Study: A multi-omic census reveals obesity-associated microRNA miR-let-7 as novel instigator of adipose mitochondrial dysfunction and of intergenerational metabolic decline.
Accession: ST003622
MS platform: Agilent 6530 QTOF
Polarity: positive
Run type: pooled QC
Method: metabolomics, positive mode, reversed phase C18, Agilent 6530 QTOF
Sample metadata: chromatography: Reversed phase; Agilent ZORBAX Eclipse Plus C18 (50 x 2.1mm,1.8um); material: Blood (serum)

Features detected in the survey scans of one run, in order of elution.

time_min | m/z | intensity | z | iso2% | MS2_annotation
0.86 | 140.068 | 5.1e3 | - | - |
0.86 | 130.087 | 3.9e3 | - | - |
0.87 | 64.017 | 6.8e4 | - | - |
0.87 | 300.896 | 2.5e4 | - | - |
0.87 | 578.802 | 8.1e3 | - | - |
0.87 | 646.790 | 7.9e3 | - | - |
0.87 | 316.870 | 5.6e3 | - | - |
0.87 | 248.883 | 4.7e3 | - | - |
0.87 | 856.714 | 2.8e3 | - | - |
0.87 | 468.982 | 2.1e3 | - | - |
0.88 | 368.883 | 2.1e4 | - | - |
0.88 | 436.870 | 2.0e4 | - | - |
0.88 | 572.845 | 1.6e4 | 1 | - |
0.88 | 504.859 | 1.6e4 | - | - |
0.88 | 640.831 | 1.4e4 | - | - |
0.88 | 708.819 | 1.2e4 | - | - |
0.88 | 782.765 | 6.6e3 | - | - |
0.88 | 918.738 | 5.0e3 | - | - |
0.88 | 986.729 | 4.0e3 | - | - |
0.88 | 452.844 | 3.8e3 | - | - |
0.88 | 384.857 | 3.6e3 | - | - |
0.88 | 520.830 | 3.6e3 | - | - |
0.88 | 272.945 | 2.7e3 | - | - |
0.88 | 672.940 | 2.1e3 | - | - |
0.88 | 340.933 | 2.0e3 | - | - |
0.88 | 158.964 | 5.9e4 | - | - |
0.88 | 362.926 | 3.6e4 | 1 | - |
0.88 | 430.914 | 3.4e4 | - | - |
0.88 | 498.900 | 2.5e4 | 1 | - |
0.88 | 566.888 | 1.9e4 | 1 | - |
0.88 | 702.862 | 1.5e4 | - | - |
0.88 | 634.875 | 1.4e4 | - | - |
0.88 | 776.805 | 1.1e4 | 1 | - |
0.88 | 838.835 | 1.0e4 | - | - |
0.88 | 844.794 | 9.7e3 | - | - |
0.88 | 327.051 | 8.7e3 | - | - |
0.88 | 912.779 | 7.6e3 | - | - |
0.88 | 378.899 | 6.7e3 | - | - |
0.88 | 446.887 | 6.4e3 | - | - |
0.88 | 980.766 | 6.3e3 | - | - |
0.88 | 106.951 | 5.6e3 | - | - |
0.88 | 1048.753 | 4.8e3 | - | - |
0.88 | 174.938 | 4.6e3 | - | - |
0.88 | 259.064 | 4.1e3 | - | - |
0.88 | 514.875 | 4.0e3 | - | - |
0.88 | 582.863 | 3.3e3 | - | - |
0.88 | 531.011 | 3.0e3 | - | - |
0.88 | 395.038 | 3.0e3 | - | - |
0.88 | 792.784 | 2.7e3 | - | - |
0.88 | 656.806 | 2.6e3 | - | - |
0.88 | 463.026 | 2.6e3 | - | - |
0.88 | 408.918 | 2.4e3 | - | - |
0.88 | 598.999 | 2.3e3 | - | - |
0.89 | 226.952 | 1.9e5 | 1 | 1 |
0.89 | 90.977 | 7.3e4 | 1 | - |
0.89 | 242.926 | 2.3e4 | - | - |
0.89 | 294.939 | 2.2e4 | - | - |
0.89 | 310.912 | 5.1e3 | - | - |
0.89 | 191.077 | 1.9e4 | 1 | - |
0.89 | 352.897 | 1.3e4 | - | - |
0.89 | 420.883 | 1.2e4 | - | - |
0.89 | 354.895 | 4.8e3 | - | - |
0.89 | 614.818 | 3.9e3 | - | - |
0.89 | 422.883 | 3.9e3 | - | - |
0.89 | 142.947 | 3.3e3 | - | - |
0.89 | 177.060 | 2.2e3 | - | - |
0.90 | 216.923 | 5.6e4 | - | - |
0.90 | 218.920 | 1.7e4 | - | - |
0.90 | 410.855 | 6.5e3 | - | - |
0.90 | 342.868 | 5.9e3 | - | - |
0.90 | 234.896 | 3.6e3 | - | - |
0.90 | 538.800 | 3.5e3 | - | - |
0.90 | 470.809 | 3.2e3 | - | - |
0.90 | 604.786 | 2.9e3 | - | - |
0.90 | 536.801 | 2.7e3 | - | - |
0.90 | 200.042 | 2.3e3 | - | - |
0.90 | 664.744 | 2.0e3 | - | - |
0.90 | 286.908 | 1.9e3 | - | - |
0.90 | 80.948 | 2.4e4 | - | - |
0.90 | 206.894 | 1.2e4 | - | - |
0.90 | 208.891 | 7.7e3 | - | - |
0.90 | 400.826 | 4.8e3 | - | - |
0.90 | 274.881 | 4.8e3 | - | - |
0.90 | 402.824 | 4.2e3 | - | - |
0.90 | 148.936 | 3.7e3 | - | - |
0.90 | 460.783 | 3.2e3 | - | - |
0.90 | 276.878 | 2.9e3 | - | - |
0.91 | 82.946 | 8.3e3 | - | - |
0.91 | 219.083 | 7.3e3 | - | - |
0.91 | 264.853 | 4.1e3 | - | - |
0.91 | 392.796 | 3.9e3 | - | - |
0.91 | 266.849 | 3.6e3 | - | - |
0.91 | 140.903 | 3.2e3 | - | - |
0.91 | 332.840 | 2.8e3 | - | - |
0.91 | 518.741 | 2.2e3 | - | - |
0.91 | 452.751 | 1.9e3 | - | - |
0.91 | 394.792 | 1.8e3 | - | - |
0.91 | 211.142 | 5.9e3 | - | - |
0.91 | 152.068 | 2.9e3 | - | - |
0.91 | 382.766 | 2.6e3 | - | - |
0.91 | 235.058 | 1.8e3 | - | - |
0.91 | 442.722 | 1.8e3 | - | - |
0.91 | 440.726 | 1.7e3 | - | - |
0.92 | 324.807 | 2.9e3 | - | - |
0.92 | 450.752 | 2.3e3 | - | - |
0.92 | 390.798 | 2.0e3 | - | - |
0.92 | 112.896 | 1.9e3 | - | - |
0.93 | 348.079 | 5.6e3 | 1 | - |
0.93 | 189.159 | 3.4e3 | - | - |
0.93 | 224.865 | 1.8e3 | - | - |
0.93 | 280.092 | 2.9e4 | 1 | - |
0.93 | 296.066 | 1.4e4 | 1 | 10 |
0.93 | 197.101 | 6.7e3 | - | - |
0.94 | 113.021 | 6.5e3 | - | - |
0.94 | 128.068 | 2.9e4 | 1 | - |
0.94 | 191.041 | 8.1e3 | - | - |
0.94 | 271.041 | 2.2e3 | - | - |
0.95 | 104.108 | 3.3e5 | 1 | - |
0.95 | 106.087 | 8.7e4 | 1 | - |
0.95 | 175.119 | 3.1e4 | - | - |
0.95 | 96.922 | 7.1e3 | - | - |
0.95 | 256.821 | 6.1e3 | - | - |
0.95 | 138.906 | 4.5e3 | - | - |
0.95 | 98.919 | 3.8e3 | - | - |
0.95 | 314.780 | 3.1e3 | - | - |
0.95 | 88.077 | 2.7e3 | - | - |
0.95 | 152.031 | 2.4e3 | - | - |
0.95 | 164.028 | 2.3e3 | - | - |
0.95 | 312.783 | 2.2e3 | - | - |
0.95 | 151.048 | 2.1e3 | - | - |
0.95 | 249.001 | 2.0e3 | - | - |
0.95 | 446.671 | 1.9e3 | - | - |
0.95 | 448.669 | 1.9e3 | - | - |
0.95 | 490.653 | 1.9e3 | - | - |
0.95 | 203.053 | 3.7e5 | 1 | 2 |
0.95 | 147.077 | 6.6e4 | - | - |
0.95 | 219.027 | 4.7e4 | 1 | 9 |
0.95 | 169.059 | 3.0e4 | - | - |
0.95 | 130.050 | 1.9e4 | 1 | - |
0.95 | 185.035 | 6.7e3 | - | - |
0.95 | 169.986 | 6.4e3 | - | - |
0.95 | 198.863 | 6.2e3 | - | - |
0.95 | 148.004 | 6.0e3 | - | - |
0.95 | 376.929 | 5.4e3 | - | - |
0.95 | 254.824 | 4.7e3 | - | - |
0.95 | 496.839 | 3.9e3 | - | - |
0.95 | 372.739 | 3.7e3 | - | - |
0.95 | 492.845 | 3.4e3 | - | - |
0.95 | 258.819 | 3.1e3 | - | - |
0.95 | 263.009 | 3.1e3 | - | - |
0.95 | 432.694 | 2.8e3 | - | - |
0.95 | 430.698 | 2.8e3 | - | - |
0.95 | 374.736 | 2.6e3 | - | - |
0.95 | 370.741 | 2.3e3 | - | - |
0.95 | 200.860 | 2.1e3 | - | - |
0.95 | 74.060 | 2.0e3 | - | - |
0.95 | 316.778 | 2.0e3 | - | - |
0.95 | 380.930 | 2.0e3 | - | - |
0.95 | 548.609 | 1.8e3 | - | - |
0.95 | 510.817 | 1.8e3 | - | - |
0.96 | 383.116 | 1.0e5 | 1 | 4 |
0.96 | 120.066 | 1.5e4 | - | - |
0.96 | 198.086 | 1.0e4 | 1 | - |
0.96 | 318.970 | 1.0e4 | 1 | 70 |
0.96 | 145.050 | 6.6e3 | - | - |
0.96 | 196.865 | 5.7e3 | - | - |
0.96 | 198.862 | 5.5e3 | - | - |
0.96 | 494.843 | 5.4e3 | - | - |
0.96 | 127.039 | 4.7e3 | - | - |
0.96 | 177.133 | 3.9e3 | - | - |
0.96 | 85.030 | 3.7e3 | - | - |
0.96 | 90.056 | 3.2e3 | - | - |
0.96 | 159.076 | 2.3e3 | - | - |
0.96 | 102.056 | 2.3e3 | - | - |
0.96 | 97.029 | 2.2e3 | - | - |
0.96 | 158.041 | 1.7e3 | - | - |
0.96 | 390.712 | 1.7e3 | - | - |
0.96 | 140.068 | 7.6e4 | 1 | - |
0.96 | 156.043 | 1.6e4 | - | - |
0.96 | 261.013 | 9.5e3 | - | - |
0.96 | 320.131 | 6.4e3 | - | - |
0.96 | 221.186 | 6.3e3 | 1 | - |
0.96 | 292.198 | 4.2e3 | - | - |
0.96 | 126.022 | 2.5e3 | - | - |
0.96 | 214.058 | 2.4e3 | - | - |
0.96 | 220.059 | 2.1e3 | - | - |
0.97 | 162.113 | 2.5e5 | 1 | - | C7H16NO3+
0.97 | 184.094 | 1.7e4 | - | - |
0.97 | 257.147 | 1.4e4 | - | - |
0.97 | 223.093 | 1.1e4 | - | - |
0.97 | 241.103 | 7.4e3 | - | - |
0.97 | 245.075 | 5.0e3 | - | - |
0.97 | 378.925 | 5.0e3 | - | - |
0.97 | 137.071 | 2.9e3 | - | - |
0.97 | 200.069 | 2.5e3 | - | - |
0.97 | 388.712 | 1.8e3 | - | - |
0.97 | 61.041 | 1.9e5 | 1 | - |
0.97 | 193.155 | 1.5e4 | - | - |
0.97 | 279.192 | 9.1e3 | - | - |
0.97 | 427.094 | 4.3e3 | - | - |
0.97 | 449.077 | 3.0e3 | - | - |
0.97 | 380.923 | 2.0e3 | - | - |
1.01 | 132.077 | 3.2e5 | 1 | - | C4H10N3O2+
1.01 | 116.071 | 1.9e5 | - | - |
1.01 | 154.058 | 2.8e4 | - | - |
1.01 | 70.066 | 8.9e3 | - | - |
1.01 | 136.049 | 8.4e3 | - | - |
1.01 | 281.171 | 6.6e3 | - | - |
1.01 | 104.071 | 5.4e3 | - | - |
1.01 | 83.021 | 3.7e3 | - | - |
1.01 | 58.065 | 2.4e3 | - | - |
1.05 | 144.065 | 5.3e3 | - | - |
1.05 | 402.940 | 2.2e3 | - | - |
1.05 | 280.842 | 2.1e3 | - | - |
1.05 | 185.040 | 2.0e3 | - | - |
1.09 | 64.016 | 3.7e4 | - | - |
1.09 | 225.034 | 5.4e3 | - | - |
1.09 | 271.041 | 2.6e3 | - | - |
1.09 | 90.977 | 2.2e3 | - | - |
1.13 | 142.943 | 4.9e3 | - | - |
1.13 | 165.012 | 2.2e3 | - | - |
1.17 | 132.987 | 1.4e4 | - | - |
1.21 | 118.087 | 1.6e6 | 1 | - |
1.21 | 130.086 | 3.6e4 | - | - | C6H12NO2+
1.21 | 171.074 | 1.7e4 | - | - |
1.25 | 134.081 | 4.2e4 | - | - |
1.25 | 157.066 | 6.1e3 | - | - |
1.25 | 694.140 | 4.4e3 | 1 | - |
1.25 | 90.055 | 3.4e3 | - | - |
1.25 | 959.965 | 2.9e3 | 1 | - |
1.25 | 716.124 | 2.1e3 | - | - |
1.25 | 944.992 | 2.0e3 | - | - |
1.29 | 280.139 | 2.9e4 | - | - |
1.29 | 112.051 | 1.2e4 | - | - |
1.29 | 262.129 | 6.7e3 | - | - |
1.29 | 139.050 | 6.1e3 | - | - |
1.29 | 76.040 | 4.0e3 | - | - |
1.33 | 204.123 | 1.7e6 | - | - | Acetylcarnitine, C9H18NO4 [M]+
1.33 | 145.050 | 8.1e3 | - | - |
1.33 | 85.029 | 6.2e3 | - | - |
1.33 | 220.119 | 3.2e3 | - | - |
1.37 | 102.055 | 9.0e3 | - | - |
1.37 | 106.049 | 4.0e3 | - | - |
1.41 | 215.017 | 5.2e5 | 1 | - |
1.41 | 236.998 | 3.1e4 | - | - |
1.41 | 184.058 | 1.5e4 | - | - |
1.41 | 162.076 | 1.4e4 | - | - |
1.41 | 98.985 | 2.7e3 | - | - |
1.49 | 308.084 | 6.0e4 | - | - |
1.49 | 262.128 | 1.9e4 | - | - |
1.49 | 202.118 | 9.7e3 | - | - |
1.53 | 130.050 | 1.5e5 | - | - |
1.53 | 84.045 | 5.6e3 | - | - |
1.56 | 140.068 | 8.2e3 | - | - |
1.60 | 248.149 | 4.3e4 | 1 | - | CAR 4:0;O, C11H21NO5 [M+H]+
1.60 | 126.017 | 1.9e3 | - | - |
1.60 | 174.956 | 1.7e3 | - | - |
1.64 | 339.155 | 1.5e5 | 1 | - |
1.76 | 194.117 | 2.9e3 | - | - |
1.80 | 132.102 | 2.3e6 | 1 | - | C6H14NO2+
1.80 | 86.097 | 5.0e5 | - | - |
1.80 | 154.084 | 6.5e3 | - | - |
1.84 | 230.024 | 4.1e3 | - | - |
1.84 | 113.964 | 3.4e3 | - | - |
1.88 | 268.105 | 4.2e5 | 1 | - | Adenosine, C10H13N5O4 [M+H]+
1.88 | 339.155 | 8.4e4 | 1 | - |
1.88 | 136.061 | 3.4e4 | - | - |
1.88 | 172.957 | 4.7e3 | - | - |
1.88 | 290.086 | 4.1e3 | - | - |
1.88 | 361.137 | 4.0e3 | - | - |
1.88 | 129.065 | 1.9e3 | - | - |
1.92 | 87.045 | 1.4e4 | - | - |
1.92 | 127.037 | 8.2e3 | - | - |
1.92 | 189.007 | 4.0e3 | - | - |
1.92 | 175.018 | 3.2e3 | - | - |
1.92 | 43.018 | 2.1e3 | - | - |
1.92 | 203.973 | 1.9e3 | - | - |
1.92 | 61.037 | 1.7e3 | - | - |
1.96 | 132.194 | 2.6e5 | - | - |
2.00 | 132.102 | 2.9e6 | 1 | 1 |
2.00 | 86.097 | 5.4e5 | - | - |
2.00 | 176.065 | 5.9e3 | - | - |
2.00 | 251.063 | 3.5e3 | - | - |
2.02 | 193.097 | 4.3e3 | - | - |
2.02 | 117.054 | 1.8e3 | - | - |
2.03 | 428.078 | 4.5e3 | - | - |
2.03 | 294.155 | 3.8e4 | 1 | - |
2.03 | 276.143 | 9.0e3 | 1 | - |
2.03 | 316.135 | 5.7e3 | - | - |
2.03 | 314.132 | 2.6e3 | - | - |
2.11 | 153.066 | 1.2e4 | - | - |
2.11 | 131.930 | 3.0e3 | - | - |
2.15 | 137.046 | 8.7e4 | 1 | - |
2.15 | 291.070 | 4.9e4 | 1 | - |
2.23 | 149.017 | 4.2e3 | - | - |
2.31 | 348.176 | 8.1e4 | - | - |
2.38 | 136.051 | 4.2e3 | - | - |
2.38 | 149.018 | 4.0e3 | - | - |
2.38 | 216.045 | 3.2e3 | - | - |
2.45 | 121.051 | 3.5e5 | 1 | - |
2.45 | 922.010 | 1.7e5 | 1 | 3 |
2.45 | 143.035 | 3.2e4 | - | - |
2.45 | 943.991 | 7.8e3 | - | - |
2.45 | 263.076 | 5.7e3 | 1 | - |
2.45 | 694.140 | 4.4e3 | 1 | - |
2.45 | 144.034 | 2.9e3 | - | - |
2.45 | 716.121 | 2.0e3 | - | - |
2.47 | 294.016 | 1.2e4 | - | - |
2.53 | 151.096 | 7.2e4 | - | - |
2.53 | 168.123 | 2.6e4 | - | - |
2.53 | 89.060 | 6.8e3 | - | - |
2.53 | 102.013 | 5.7e3 | - | - |
2.53 | 103.039 | 3.8e3 | - | - |
2.53 | 87.044 | 2.3e3 | - | - |
2.53 | 45.034 | 2.0e3 | - | - |
2.57 | 173.078 | 1.7e5 | 1 | - |
2.57 | 262.164 | 1.3e4 | - | - | CAR 5:0;O, C12H23NO5 [M+H]+
2.57 | 189.052 | 8.5e3 | - | - |
2.57 | 139.964 | 1.8e3 | - | - |
2.65 | 154.967 | 2.2e3 | 1 | - |
2.70 | 160.076 | 2.4e5 | 1 | - | C10H10NO+
2.70 | 177.102 | 2.2e5 | - | - |
2.70 | 353.196 | 1.5e4 | - | - |
2.70 | 114.066 | 9.7e3 | - | - |
2.70 | 43.055 | 5.7e3 | - | - |
2.70 | 42.034 | 5.6e3 | - | - |
2.70 | 84.081 | 5.2e3 | - | - |
2.70 | 61.065 | 3.2e3 | - | - |
2.74 | 415.118 | 1.1e4 | 1 | 48 |
2.74 | 290.161 | 4.6e3 | 1 | - |
2.78 | 97.969 | 5.0e3 | - | - |
2.79 | 167.012 | 2.4e3 | - | - |
2.80 | 125.986 | 7.1e3 | - | - |
2.80 | 179.990 | 5.1e3 | - | - |
2.81 | 84.960 | 1.9e3 | - | - |
2.81 | 184.985 | 1.8e3 | - | - |
2.86 | 158.962 | 8.7e3 | - | - |
2.88 | 142.961 | 2.2e3 | - | - |
2.88 | 263.078 | 2.1e3 | - | - |
2.88 | 130.966 | 1.9e3 | - | - |
2.89 | 339.154 | 9.3e3 | - | - |
2.89 | 227.995 | 3.3e3 | - | - |
2.89 | 115.041 | 2.6e3 | - | - |
2.94 | 154.968 | 2.1e3 | - | - |
2.94 | 122.093 | 1.0e4 | 1 | - |
2.94 | 340.156 | 1.9e3 | - | - |
2.98 | 184.986 | 2.0e3 | - | - |
2.99 | 279.134 | 2.1e3 | - | - |
3.00 | 81.521 | 5.9e3 | - | - |
3.02 | 285.083 | 1.1e4 | 1 | - |
3.02 | 153.040 | 7.7e3 | - | - |
3.02 | 307.066 | 3.6e3 | - | - |
3.06 | 110.010 | 2.2e3 | - | - |
3.07 | 223.990 | 2.2e3 | 1 | - |
3.09 | 195.994 | 2.0e3 | - | - |
3.12 | 189.102 | 1.4e4 | 1 | - |
3.12 | 130.008 | 4.8e3 | - | - |
3.16 | 96.962 | 2.0e3 | - | - |
3.16 | 159.967 | 1.8e3 | - | - |
3.17 | 263.076 | 2.5e3 | - | - |
3.19 | 176.127 | 1.8e3 | - | - |
3.20 | 61.008 | 4.1e3 | - | - |
3.21 | 141.958 | 2.4e4 | - | - |
3.21 | 182.985 | 1.3e4 | - | - |
3.21 | 139.965 | 2.0e3 | - | - |
3.24 | 184.984 | 1.9e3 | - | - |
3.27 | 655.169 | 2.7e3 | - | - |
3.27 | 142.959 | 1.7e3 | - | - |
3.29 | 247.128 | 2.6e4 | 1 | - |
3.30 | 144.064 | 8.1e3 | - | - |
3.30 | 116.976 | 2.5e3 | - | - |
3.33 | 245.149 | 1.9e3 | - | - |
3.34 | 209.092 | 1.1e4 | - | - | Kynurenine, C10H12N2O3 [M+H]+
3.34 | 320.095 | 4.2e3 | - | - |
3.34 | 336.071 | 2.0e3 | - | - |
3.38 | 139.964 | 1.8e3 | - | - |
3.38 | 224.127 | 1.9e3 | - | - |
3.39 | 279.101 | 1.6e4 | - | - |
3.39 | 158.003 | 1.4e4 | - | - |
3.39 | 367.149 | 4.4e3 | - | - |
3.39 | 156.044 | 2.7e3 | - | - |
3.39 | 184.987 | 1.8e3 | - | - |
3.41 | 233.100 | 7.9e3 | - | - |
3.47 | 166.087 | 1.6e6 | 1 | - |
3.47 | 120.081 | 3.3e5 | - | - |
3.47 | 131.049 | 1.3e4 | - | - |
3.47 | 77.039 | 8.6e3 | - | - |
3.47 | 266.011 | 4.3e3 | - | - |
3.55 | 194.117 | 3.6e3 | - | - |
3.59 | 146.081 | 2.1e4 | - | - |
3.59 | 328.140 | 9.0e3 | - | - |
3.59 | 136.052 | 3.6e3 | - | - |
3.59 | 116.071 | 2.1e3 | - | - |
3.63 | 140.068 | 6.9e3 | - | - |
3.67 | 178.122 | 7.5e3 | 1 | - |
3.67 | 122.964 | 2.5e3 | - | - |
3.71 | 311.124 | 8.2e3 | - | - |
3.75 | 100.157 | 3.5e3 | - | - |
3.79 | 217.105 | 2.2e5 | 1 | - |
3.79 | 231.084 | 2.0e5 | - | - |
